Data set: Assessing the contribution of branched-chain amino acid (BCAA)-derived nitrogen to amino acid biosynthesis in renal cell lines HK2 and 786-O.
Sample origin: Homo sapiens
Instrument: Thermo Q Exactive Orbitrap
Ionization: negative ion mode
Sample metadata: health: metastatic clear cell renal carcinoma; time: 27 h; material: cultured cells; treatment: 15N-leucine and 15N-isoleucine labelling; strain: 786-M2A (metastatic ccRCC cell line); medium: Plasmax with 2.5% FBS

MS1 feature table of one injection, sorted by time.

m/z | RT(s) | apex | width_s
325.184 | 500 | 5.6e4 | 31
294.903 | 502 | 1.5e5 | 60
94.993 | 502 | 6.8e4 | 6
268.924 | 502 | 6.3e4 | 52
272.883 | 504 | 2.5e5 | 68
330.861 | 504 | 8.0e4 | 46
192.911 | 504 | 6.3e4 | 61
114.936 | 505 | 2.2e5 | 89
103.999 | 506 | 4.4e5 | 38
178.072 | 506 | 2.0e5 | 22
312.914 | 506 | 8.0e4 | 51
131.046 | 506 | 5.7e4 | 21
76.970 | 508 | 2.5e5 | 8
140.978 | 508 | 8.3e4 | 73
121.029 | 509 | 7.4e5 | 54
167.836 | 509 | 3.3e5 | 10
162.960 | 509 | 2.6e5 | 69
134.894 | 509 | 2.4e5 | 5
183.082 | 509 | 1.3e5 | 5
277.050 | 509 | 8.2e4 | 23
155.947 | 509 | 8.1e4 | 57
136.891 | 509 | 7.6e4 | 9
138.019 | 510 | 5.1e5 | 18
176.817 | 510 | 1.8e5 | 117
78.919 | 510 | 1.7e5 | 13
85.029 | 511 | 3.0e5 | 15
140.919 | 511 | 1.0e5 | 60
118.051 | 513 | 1.3e5 | 5
156.943 | 513 | 9.8e4 | 70
302.072 | 513 | 9.7e4 | 32
328.879 | 513 | 6.0e4 | 33
262.907 | 513 | 5.3e4 | 35
219.184 | 514 | 8.0e4 | 194
312.011 | 514 | 6.5e4 | 47
116.928 | 515 | 5.9e5 | 14
178.815 | 515 | 2.7e5 | 117
149.045 | 515 | 7.3e4 | 36
109.052 | 515 | 5.5e4 | 51
211.001 | 517 | 8.6e4 | 18
222.914 | 517 | 6.4e4 | 57
239.077 | 517 | 6.0e4 | 33
349.161 | 518 | 5.6e4 | 31
89.024 | 519 | 5.4e5 | 41
258.982 | 519 | 4.7e5 | 32
260.980 | 519 | 4.6e5 | 32
129.092 | 520 | 5.5e5 | 5
78.919 | 520 | 1.4e5 | 6
333.049 | 522 | 1.4e5 | 19
166.957 | 522 | 1.0e5 | 85
90.971 | 523 | 4.4e5 | 57
84.009 | 523 | 4.1e5 | 31
78.919 | 524 | 1.3e5 | 5
245.997 | 524 | 1.1e5 | 10
118.046 | 524 | 1.0e5 | 6
351.961 | 524 | 7.9e4 | 10
103.999 | 526 | 5.3e5 | 28
203.028 | 526 | 3.3e5 | 12
158.043 | 526 | 1.8e5 | 14
285.989 | 526 | 1.0e5 | 11
202.033 | 526 | 9.0e4 | 13
100.040 | 526 | 6.1e4 | 14
369.993 | 527 | 3.2e5 | 14
300.129 | 527 | 1.3e5 | 15
358.135 | 527 | 9.1e4 | 13
180.025 | 527 | 7.0e4 | 12
118.046 | 528 | 1.2e5 | 16
359.119 | 528 | 7.7e4 | 22
118.037 | 528 | 6.4e4 | 14
378.097 | 528 | 6.2e4 | 13
174.008 | 528 | 5.6e4 | 10
290.088 | 529 | 1.5e5 | 15
294.013 | 529 | 1.1e5 | 14
211.134 | 529 | 7.4e4 | 146
351.983 | 529 | 7.3e4 | 13
265.047 | 531 | 7.8e5 | 9
293.015 | 531 | 1.7e5 | 14
78.919 | 531 | 1.5e5 | 24
287.029 | 531 | 7.2e4 | 8
392.993 | 531 | 6.1e4 | 5
328.124 | 531 | 6.0e4 | 8
327.021 | 531 | 5.3e4 | 6
208.984 | 532 | 7.4e5 | 9
216.830 | 532 | 2.1e5 | 127
119.048 | 532 | 6.9e4 | 10
412.043 | 532 | 5.4e4 | 6
308.098 | 533 | 6.7e5 | 19
417.188 | 533 | 2.4e5 | 52
102.064 | 533 | 2.0e5 | 136
79.957 | 533 | 1.9e5 | 5
364.092 | 533 | 1.6e5 | 13
118.047 | 533 | 8.2e4 | 13
94.993 | 533 | 7.7e4 | 28
507.148 | 533 | 6.3e4 | 23
334.081 | 534 | 1.2e5 | 18
244.170 | 534 | 8.2e4 | 41
383.114 | 534 | 5.3e4 | 16
306.066 | 536 | 1.7e5 | 26
213.078 | 536 | 1.2e5 | 201
433.113 | 536 | 9.8e4 | 13
415.102 | 536 | 8.7e4 | 7
